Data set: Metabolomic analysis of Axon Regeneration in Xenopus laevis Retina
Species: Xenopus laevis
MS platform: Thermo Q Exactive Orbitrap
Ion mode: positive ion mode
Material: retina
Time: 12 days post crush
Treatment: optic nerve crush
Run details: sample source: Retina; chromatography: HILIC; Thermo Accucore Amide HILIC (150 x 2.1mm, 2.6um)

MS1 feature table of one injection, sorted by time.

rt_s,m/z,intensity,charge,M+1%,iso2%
836,537.3389,4.8e5,1,39,-
836,97.0764,4.8e5,-,-,-
836,349.1826,4.7e5,-,-,-
836,302.2836,4.5e5,-,-,-
836,254.2837,4.5e5,-,-,-
836,270.2786,4.5e5,1,15,-
836,387.0863,4.4e5,-,-,-
836,348.3254,4.3e5,-,-,-
836,240.1801,4.2e5,-,-,-
836,153.1384,4.2e5,-,-,-
836,182.1900,4.2e5,-,-,-
836,121.0163,4.2e5,-,-,-
836,160.1330,4.2e5,-,-,-
836,318.2915,4.2e5,-,-,-
836,280.2994,4.1e5,1,24,-
836,255.1562,4.0e5,1,9,-
836,641.3649,4.0e5,1,66,-
836,114.1278,3.9e5,-,-,-
836,342.3360,3.9e5,-,-,-
836,393.2086,3.9e5,-,-,-
836,581.3651,3.8e5,1,32,-
836,308.2425,3.8e5,-,-,-
836,685.3910,3.7e5,1,22,-
836,101.1077,3.7e5,-,-,-
836,202.1798,3.6e5,-,-,-
836,296.2426,3.6e5,-,-,-
836,123.0791,3.6e5,-,-,-
836,409.1826,3.5e5,-,-,-
836,664.4616,3.5e5,1,37,-
836,449.2864,3.4e5,-,-,-
836,488.3573,3.4e5,-,-,-
836,158.1537,3.3e5,-,-,-
836,150.1276,3.3e5,-,-,-
836,314.3046,3.2e5,1,24,-
836,365.1565,3.2e5,-,-,-
836,94.0655,3.0e5,-,-,-
836,729.4171,3.0e5,1,37,-
836,226.9511,3.0e5,-,-,-
836,495.0894,3.0e5,1,29,-
836,625.3914,2.8e5,-,-,-
836,388.2533,2.8e5,-,-,-
836,405.0525,2.8e5,-,-,-
836,479.0949,2.7e5,1,10,-
836,374.3409,2.7e5,1,10,-
836,81.9884,2.6e5,-,-,-
836,116.1435,2.6e5,-,-,-
836,193.1810,2.6e5,-,-,-
836,108.0810,2.5e5,-,-,-
836,326.3776,2.5e5,-,-,-
836,228.2683,2.5e5,-,-,-
836,708.4877,2.4e5,-,-,-
836,509.2866,2.4e5,-,-,-
836,350.1660,2.4e5,-,-,-
836,136.1119,2.4e5,-,-,-
836,108.0577,2.4e5,-,-,-
836,380.2129,2.4e5,-,-,-
836,320.2941,2.3e5,-,-,-
836,336.2736,2.3e5,-,-,-
836,437.2350,2.3e5,-,-,-
836,251.1849,2.3e5,-,-,-
836,205.1908,2.3e5,-,-,-
836,222.1697,2.2e5,-,-,-
836,344.2272,2.2e5,-,-,-
836,169.1599,2.2e5,-,-,-
836,268.2113,2.1e5,-,-,-
836,497.2350,2.1e5,-,-,-
836,90.0918,2.1e5,-,-,-
836,321.1303,2.1e5,-,-,-
836,272.2943,2.1e5,-,-,-
836,233.2008,2.1e5,-,-,-
836,342.1011,2.0e5,-,-,-
836,250.2007,2.0e5,-,-,-
836,432.2795,1.9e5,-,-,-
836,278.0667,1.9e5,2,44,-
836,476.3057,1.9e5,-,-,-
836,669.4169,1.9e5,-,-,-
836,172.1693,1.9e5,-,-,-
836,186.1850,1.9e5,-,-,-
836,511.0845,1.8e5,-,-,-
836,75.0941,1.8e5,-,-,-
836,453.2086,1.8e5,-,-,-
836,155.1540,1.8e5,-,-,-
836,106.0653,1.8e5,-,-,-
836,341.2655,1.7e5,-,-,-
836,294.2787,1.7e5,-,-,-
836,115.1231,1.7e5,-,-,-
836,122.0965,1.7e5,-,-,-
836,752.5141,1.7e5,-,-,-
836,773.4436,1.7e5,-,-,-
836,144.1381,1.7e5,-,-,-
836,271.1511,1.6e5,-,-,-
836,200.2006,1.6e5,-,-,-
836,312.3619,1.6e5,-,-,-
836,188.1642,1.5e5,-,-,-
836,117.1024,1.5e5,-,-,-
836,368.4245,1.5e5,-,-,-
836,389.1770,1.5e5,-,-,-
836,444.3312,1.5e5,-,-,-
836,631.3006,1.5e5,-,-,-
836,91.0545,1.4e5,-,-,-
836,141.1021,1.4e5,-,-,-
836,106.0865,1.4e5,-,-,-
836,344.2941,1.4e5,-,-,-
836,242.2836,1.4e5,-,-,-
836,320.2887,1.4e5,-,-,-
836,129.1386,1.4e5,-,-,-
836,328.2324,1.4e5,-,-,-
836,310.2734,1.4e5,-,-,-
836,389.2503,1.3e5,-,-,-
836,329.1927,1.3e5,-,-,-
836,328.3203,1.3e5,-,-,-
836,425.2864,1.3e5,-,-,-
836,195.1224,1.3e5,-,-,-
836,174.1487,1.3e5,-,-,-
836,408.2444,1.3e5,-,-,-
836,228.2318,1.3e5,-,-,-
836,278.2320,1.3e5,3,65,-
836,270.3149,1.3e5,-,-,-
836,128.1433,1.3e5,-,-,-
836,340.3205,1.2e5,-,-,-
836,214.2162,1.2e5,-,-,-
836,481.2610,1.2e5,-,-,-
836,104.1181,1.2e5,-,-,-
836,226.0117,1.2e5,-,-,-
836,173.0782,1.2e5,-,-,-
836,158.1174,1.1e5,-,-,-
836,301.0746,1.1e5,-,-,-
836,391.1926,1.1e5,-,-,-
836,527.2736,1.1e5,-,-,-
836,157.1698,1.1e5,-,-,-
836,259.1511,1.0e5,-,-,-
837,118.0863,1.7e5,-,-,-
837,212.1489,1.4e5,-,-,-
837,233.0782,1.1e5,-,-,-
847,215.1250,1.5e5,-,-,-
848,113.1075,6.5e5,-,-,-
850,217.1045,1.3e6,1,11,-
850,125.1074,1.3e6,1,7,-
850,203.1753,1.2e6,1,10,-
850,337.1460,1.1e6,1,20,-
850,118.1228,1.1e6,1,5,-
850,331.2087,1.0e6,1,13,-
850,313.1981,9.6e5,1,13,-
850,279.0836,8.9e5,1,19,10
850,95.0609,8.5e5,-,-,-
850,103.0951,8.3e5,1,7,-
850,144.9820,8.3e5,1,5,50
850,261.1306,8.3e5,1,15,-
850,167.1542,7.9e5,1,9,19
850,155.1444,7.8e5,1,11,-
850,100.1125,7.7e5,-,-,-
850,296.2944,7.5e5,1,18,-
850,346.3100,7.5e5,1,22,-
850,305.1567,7.4e5,1,15,-
850,130.1591,6.2e5,-,-,-
850,116.1072,5.9e5,-,-,-
850,371.0918,5.9e5,1,22,-
850,89.1160,5.7e5,-,-,-
850,139.1229,5.6e5,-,-,-
850,119.1181,5.6e5,-,-,-
850,127.1231,5.5e5,1,10,-
850,196.2058,5.2e5,1,17,-
850,105.1044,5.1e5,-,-,-
850,312.2893,5.0e5,1,23,-
850,493.3131,4.9e5,1,36,-
850,597.3394,4.7e5,1,34,-
850,215.1252,4.7e5,1,10,-
850,106.0460,4.7e5,-,-,-
850,255.1564,4.6e5,-,-,-
850,226.9512,4.6e5,-,-,-
850,330.3151,4.6e5,1,28,-
850,349.1829,4.5e5,1,14,-
850,553.3132,4.5e5,1,28,-
850,318.2919,4.4e5,1,22,33
850,537.3392,4.4e5,1,33,-
850,641.3655,4.4e5,1,37,-
850,141.1385,4.3e5,-,-,-
850,97.0765,4.3e5,-,-,-
850,153.1385,4.2e5,-,-,-
850,202.1800,4.1e5,-,-,-
850,576.4097,4.1e5,1,24,-
850,280.2996,4.0e5,-,-,-
850,160.1331,3.9e5,-,-,-
850,532.3838,3.8e5,1,32,-
850,114.1280,3.7e5,-,-,-
850,101.1078,3.7e5,-,-,-
850,182.1902,3.7e5,-,-,-
850,620.4361,3.6e5,1,38,-
850,302.2839,3.6e5,1,23,-
850,318.2787,3.6e5,1,15,20
850,270.2788,3.5e5,1,16,-
850,393.2089,3.5e5,-,-,-
850,240.1803,3.4e5,-,-,-
850,581.3654,3.4e5,1,35,-
850,308.2428,3.4e5,1,20,-
850,254.2839,3.4e5,-,-,-
850,348.3256,3.2e5,-,-,-
850,405.0529,3.2e5,1,31,29
850,664.4624,3.1e5,1,39,-
850,387.0866,3.1e5,1,22,-
